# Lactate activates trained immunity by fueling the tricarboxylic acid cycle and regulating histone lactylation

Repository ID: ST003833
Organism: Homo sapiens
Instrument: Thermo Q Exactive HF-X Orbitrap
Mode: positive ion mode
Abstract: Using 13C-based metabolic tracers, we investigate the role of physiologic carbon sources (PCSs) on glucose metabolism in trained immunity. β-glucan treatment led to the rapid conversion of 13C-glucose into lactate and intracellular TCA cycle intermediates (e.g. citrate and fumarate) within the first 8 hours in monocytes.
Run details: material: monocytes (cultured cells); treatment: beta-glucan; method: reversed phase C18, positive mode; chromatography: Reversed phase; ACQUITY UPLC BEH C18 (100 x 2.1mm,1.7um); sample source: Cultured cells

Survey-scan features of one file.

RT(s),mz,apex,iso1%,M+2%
337,747.741,1.2e4,140,-
337,665.018,7.5e3,-,-
337,799.097,7.1e3,103,-
337,784.392,1.9e4,45,-
337,794.915,1.9e4,65,-
337,775.397,8.0e3,37,-
337,780.458,7.1e3,39,-
337,718.378,6.5e3,138,-
338,784.894,1.6e4,-,-
338,665.352,1.0e4,-,-
339,932.460,1.7e4,83,-
339,662.112,7.9e3,-,-
339,748.409,7.3e3,-,-
339,825.448,1.0e4,-,-
339,930.956,8.8e3,104,-
339,821.393,7.7e3,86,-
339,701.396,6.8e3,78,-
339,688.542,6.3e3,-,-
339,933.103,1.0e4,150,-
340,662.363,1.2e4,-,-
340,825.648,1.1e4,-,-
340,1041.917,6.5e3,-,-
340,683.845,1.4e4,60,-
340,876.110,6.2e3,-,-
341,662.614,7.1e3,-,-
341,743.890,1.2e4,34,-
341,681.327,1.0e4,30,-
341,835.154,8.1e3,177,-
341,650.385,8.0e3,108,-
342,660.630,1.9e4,88,-
342,875.610,6.6e3,-,-
342,990.442,5.2e4,123,-
342,745.770,1.1e4,-,-
342,663.019,1.1e4,-,-
342,744.392,1.0e4,-,-
342,740.464,9.0e3,-,-
342,716.634,8.2e3,-,-
343,716.383,1.2e4,-,-
343,858.438,1.1e4,94,-
343,934.102,9.1e3,-,-
343,875.944,1.2e4,-,-
343,875.777,1.0e4,-,-
343,997.139,1.1e4,111,-
344,772.902,3.2e4,68,-
344,745.896,1.1e4,-,-
344,820.754,6.7e3,-,-
344,1013.207,6.2e3,-,-
344,741.360,3.0e4,37,-
344,820.420,1.3e4,-,-
344,984.303,1.2e4,-,-
344,880.477,1.2e4,42,-
344,826.049,9.3e3,-,-
344,670.359,8.3e3,84,-
344,977.979,6.5e3,116,-
344,688.040,6.2e3,-,-
344,870.442,1.0e4,-,-
344,746.021,9.6e3,-,-
344,869.841,9.3e3,-,-
344,820.254,7.4e3,120,-
344,984.704,7.1e3,-,-
344,657.312,6.5e3,62,-
345,705.068,1.8e4,97,-
345,829.827,1.2e4,-,-
345,870.241,1.2e4,-,-
345,870.041,1.2e4,-,-
345,825.848,9.2e3,-,-
345,789.471,8.2e3,38,-
345,984.103,7.6e3,-,-
345,694.696,1.8e4,94,-
345,993.857,1.1e4,137,-
345,830.027,1.1e4,-,-
345,1041.542,1.0e4,108,-
345,984.503,9.9e3,-,-
345,852.593,8.6e3,-,-
345,852.020,7.0e3,-,-
345,730.866,6.4e3,-,-
346,949.437,1.1e4,-,-
346,688.374,9.3e3,-,-
346,809.026,7.5e3,-,-
346,831.079,7.5e3,144,-
346,675.694,6.1e3,-,-
346,829.626,1.1e4,-,-
346,807.419,1.0e4,121,-
346,676.366,8.5e3,39,-
346,808.358,9.3e3,94,-
346,889.459,7.6e3,-,-
346,745.645,7.3e3,-,-
346,948.686,7.2e3,165,-
347,948.937,1.5e4,28,-
347,660.375,9.3e3,-,-
347,900.765,9.5e3,99,-
347,675.806,7.3e3,-,-
348,949.688,7.4e3,-,-
348,994.192,1.9e4,-,-
348,947.446,1.7e4,50,-
348,778.407,1.6e4,112,-
348,891.670,9.3e3,66,-
348,697.360,6.6e3,-,-
349,732.391,5.4e4,104,-
349,831.098,9.4e4,127,-
350,646.997,1.6e4,78,-
350,889.259,7.2e3,-,-
350,797.100,6.3e3,-,-
350,1046.985,4.2e4,113,-
350,698.325,3.4e4,108,-
350,771.062,1.1e4,-,-
350,765.894,8.2e3,-,-
350,705.701,7.6e3,-,-
350,935.276,7.5e3,69,-
350,665.362,7.5e3,-,-
350,838.423,6.4e3,95,-
350,981.449,6.2e3,-,-
351,734.079,3.7e4,119,-
351,765.392,1.8e4,-,-
351,935.476,1.2e4,-,-
351,788.349,8.4e3,46,-
351,918.671,2.3e4,-,-
351,765.726,1.0e4,-,-
351,742.030,7.0e3,-,-
351,766.995,6.8e3,-,-
351,779.898,6.2e3,-,-
351,809.414,6.1e3,101,-
352,802.087,1.2e5,137,-
352,753.085,1.0e5,131,-
352,918.270,4.2e4,-,-
352,918.070,3.3e4,21,-
352,917.869,1.9e4,84,-
352,935.877,1.4e4,-,-
352,814.467,1.3e4,44,-
352,765.559,1.2e4,-,-
352,852.307,1.1e4,-,-
352,994.693,1.0e4,-,-
352,936.077,8.8e3,-,-
352,705.366,7.8e3,-,-
352,770.728,7.1e3,-,-
352,657.345,2.4e4,68,-
352,935.677,1.4e4,-,-
352,772.093,1.2e4,121,-
352,771.395,6.9e3,-,-
353,765.225,1.0e4,-,-
353,868.462,7.7e3,-,-
353,650.970,7.4e3,100,-
353,746.272,7.0e3,-,-
353,664.910,6.3e3,-,-
353,650.330,2.9e4,-,-
353,664.309,1.8e4,-,-
353,679.511,1.3e4,-,-
353,783.039,1.1e4,131,-
353,721.607,1.0e4,-,-
353,779.729,9.8e3,142,-
353,977.099,8.6e3,-,-
353,849.446,6.7e3,-,-
354,662.907,8.7e3,140,-
354,670.665,7.3e3,76,-
354,824.658,7.3e3,71,-
354,852.737,6.6e3,-,-
354,918.471,3.4e4,-,-
354,721.355,1.6e4,43,-
354,760.747,8.2e3,-,-
354,688.207,8.0e3,-,-
354,833.404,7.9e3,-,-
354,855.714,6.8e3,-,-
354,796.404,6.0e4,-,-
354,1026.028,3.4e4,66,-
354,829.455,2.4e4,116,-
354,721.105,1.2e4,-,-
354,734.702,1.1e4,-,-
354,824.909,9.9e3,-,-
354,684.272,9.1e3,-,-
354,926.652,7.0e3,-,-
354,926.932,6.8e3,94,-
354,878.457,6.7e3,-,-
354,696.668,6.5e3,101,-
354,759.905,6.5e3,-,-
354,765.058,6.2e3,-,-
355,691.347,1.6e4,129,-
355,899.980,6.8e3,79,-
355,761.641,6.7e3,-,-
355,701.657,1.5e4,122,-
356,796.070,4.6e4,59,-
356,734.368,3.0e4,-,-
356,713.365,8.5e3,66,-
356,751.002,8.2e3,-,-
356,1027.500,7.2e3,-,-
356,686.024,7.0e3,-,-
356,1027.833,6.2e3,-,-
356,796.739,4.3e4,-,-
356,1025.527,3.0e4,-,-
356,958.499,2.4e4,87,-
356,756.398,1.8e4,126,-
356,702.660,1.1e4,-,-
356,810.178,9.4e3,68,-
356,1027.031,8.2e3,-,-
356,738.372,7.8e3,-,-
356,810.428,7.8e3,-,-
356,702.372,7.7e3,-,-
356,889.947,7.1e3,-,-
356,792.132,6.9e3,-,-
356,673.675,6.2e3,-,-
356,797.407,1.0e4,-,-
356,975.142,9.5e3,-,-
356,958.368,7.2e3,-,-
356,777.428,6.9e3,-,-
356,935.643,6.1e3,-,-
357,735.061,1.3e4,119,-
357,786.768,9.7e3,99,-
357,935.844,9.3e3,-,-
357,777.713,8.6e3,-,-
357,726.117,7.4e3,-,-
357,935.443,7.0e3,-,-
357,961.108,6.9e3,98,-
357,855.589,1.1e4,-,-
357,808.128,7.6e3,62,-
357,817.628,6.9e3,106,-
357,931.483,6.9e3,88,-
357,850.929,9.1e3,-,-
357,936.044,7.6e3,-,-
358,850.679,1.7e4,51,-
358,977.243,9.3e3,-,-
358,831.420,7.3e3,-,-
358,1004.468,5.2e4,51,14
358,698.846,3.3e4,74,-
358,682.338,1.6e4,85,-
358,808.797,1.1e4,-,-
358,740.041,6.9e3,117,-
359,831.170,8.1e3,-,-
359,659.303,6.5e3,-,-
359,684.572,1.6e4,-,-
359,642.369,1.4e4,71,-
359,848.422,8.5e3,-,-
359,748.859,7.5e3,77,-
359,787.385,7.9e4,127,-
359,842.426,2.8e4,53,-
359,855.906,2.0e4,89,-
359,735.905,2.0e4,68,-
359,994.025,1.8e4,-,-
359,655.009,1.7e4,86,-
359,689.364,1.7e4,-,-
359,850.428,1.6e4,-,-
359,741.312,1.3e4,33,-
359,684.873,1.1e4,-,-
359,855.652,1.1e4,90,-
359,808.463,1.0e4,-,-
359,763.399,9.2e3,-,-
359,848.168,8.9e3,-,-
359,850.178,8.5e3,-,-
359,758.913,8.0e3,-,-
359,1030.527,7.9e3,161,-
359,854.550,7.7e3,-,-
359,1012.982,7.6e3,-,-
359,830.920,7.5e3,-,-
359,740.711,6.9e3,-,-
359,685.679,6.8e3,83,-
359,762.077,6.7e3,-,-
360,641.330,1.5e5,115,-
360,842.173,2.3e4,156,-
360,777.045,1.2e4,89,-
360,911.705,1.1e4,-,-
360,716.055,9.6e3,112,-
360,684.673,8.5e3,-,-
360,775.410,8.2e3,-,-
360,790.398,7.9e3,87,-
360,726.619,7.8e3,-,-
360,640.403,7.4e3,-,-
360,691.849,7.3e3,-,-
360,952.494,6.8e3,-,-
360,950.286,6.7e3,-,-
360,716.698,6.6e3,-,-
360,676.310,6.3e3,-,-
360,788.722,1.6e4,-,-
360,894.449,1.4e4,-,-
360,989.805,1.0e4,145,-
360,663.130,1.0e4,-,-
360,758.362,9.9e3,83,-
360,760.301,8.9e3,-,-
360,1009.146,7.2e3,120,-
360,933.712,6.9e3,-,-
360,684.271,6.5e3,-,-
361,788.386,4.7e4,-,-
361,872.688,4.3e4,-,-
361,961.491,3.8e4,75,-
361,893.945,2.9e4,-,-
361,893.694,1.3e4,-,-
361,911.956,1.1e4,-,-
361,977.672,1.0e4,-,-
361,687.615,1.0e4,-,-
361,977.386,1.0e4,-,-
361,700.311,9.5e3,-,-
361,810.121,8.2e3,-,-
361,752.663,8.1e3,-,-
361,921.798,7.9e3,99,-
361,687.686,7.8e3,72,-
361,779.395,7.4e3,100,-
361,789.056,6.9e3,-,-
361,898.627,6.5e3,-,-
361,938.972,6.3e3,-,-
361,762.192,6.3e3,-,-
361,894.196,2.7e4,-,-
361,855.463,1.4e4,-,-
361,990.804,1.0e4,-,-
361,660.345,7.3e3,-,-
361,1045.533,2.0e4,79,-
361,907.953,1.6e4,-,-
361,843.915,1.1e4,-,-
361,852.162,1.1e4,-,-
361,676.999,1.1e4,-,-
361,746.146,8.0e3,-,-
361,991.744,7.9e3,-,-
361,713.683,7.9e3,-,-
361,847.919,7.3e3,-,-
361,854.451,7.0e3,-,-
361,855.087,6.8e3,-,-
361,950.486,6.1e3,-,-
362,857.448,1.2e5,84,-
362,771.713,8.3e4,113,-
362,872.187,6.4e4,20,-
362,872.437,6.0e4,-,-
362,898.955,3.9e4,90,-
362,985.458,3.4e4,50,15
362,668.346,3.3e4,129,-
362,871.936,3.1e4,72,-
362,713.370,2.4e4,72,-
362,722.692,1.7e4,105,-
362,684.472,1.5e4,-,-
362,977.529,1.3e4,-,-
362,760.524,1.3e4,-,-
362,855.213,1.1e4,61,-
362,894.698,1.1e4,-,-
362,725.694,9.9e3,93,-
362,885.467,9.8e3,-,-
362,853.407,9.6e3,98,-
362,706.351,9.5e3,-,-
362,912.206,9.1e3,-,-
362,1038.485,8.3e3,55,-
362,908.455,8.3e3,-,-
362,881.418,8.0e3,98,-
362,823.395,7.5e3,-,-
362,845.661,7.0e3,-,-
362,812.104,6.9e3,-,-
362,763.147,6.8e3,-,-
362,996.475,6.5e3,-,-
362,951.452,6.3e3,-,-
362,662.294,6.2e3,-,-
362,735.026,7.0e4,114,-
362,758.714,6.0e4,121,-
362,745.337,5.1e4,132,-
362,1002.015,4.5e4,111,-
362,648.314,3.5e4,-,-
362,870.431,2.5e4,52,-
362,727.995,2.5e4,-,-
362,695.011,1.5e4,126,-
362,763.647,1.5e4,44,-
362,697.357,1.4e4,132,-
362,694.853,1.4e4,31,-
362,866.436,1.4e4,53,47
362,833.909,1.3e4,80,-
362,646.299,1.3e4,-,-
362,760.412,1.2e4,-,-
362,855.338,1.2e4,-,-
362,730.034,1.1e4,-,-
362,685.346,8.6e3,-,-
362,827.462,8.5e3,-,-
362,745.007,8.3e3,-,-
362,660.011,8.1e3,-,-
362,763.431,8.1e3,-,-
362,1022.528,8.0e3,-,-
362,991.137,8.0e3,-,-
362,677.669,7.4e3,-,-
362,760.858,6.4e3,-,-
362,746.709,6.4e3,-,-
362,814.394,6.3e3,-,-
363,652.000,5.0e4,-,-
363,788.134,4.3e4,-,-
363,907.702,1.8e4,88,-
363,956.504,1.3e4,-,-
363,752.998,1.2e4,92,-
363,852.450,1.1e4,-,-
363,781.717,9.6e3,-,-
363,894.430,9.4e3,78,-
363,742.354,8.2e3,162,-
363,761.380,7.9e3,-,-
363,740.876,7.3e3,96,-
363,756.424,6.9e3,-,-
363,859.454,6.4e3,-,-
363,763.310,6.1e3,-,-
363,651.665,1.3e5,-,-
363,842.411,6.6e4,97,-
363,787.884,5.2e4,-,-
363,742.336,3.2e4,33,20
363,777.891,3.1e4,80,-
363,787.633,2.5e4,71,-
363,858.952,1.9e4,-,-
363,640.265,1.7e4,55,-
363,740.348,1.7e4,125,-
363,728.072,1.3e4,87,-
363,677.334,1.2e4,-,-
363,878.093,9.6e3,203,-
363,669.349,9.6e3,-,-
363,795.398,8.7e3,-,-
363,873.440,6.8e3,-,-
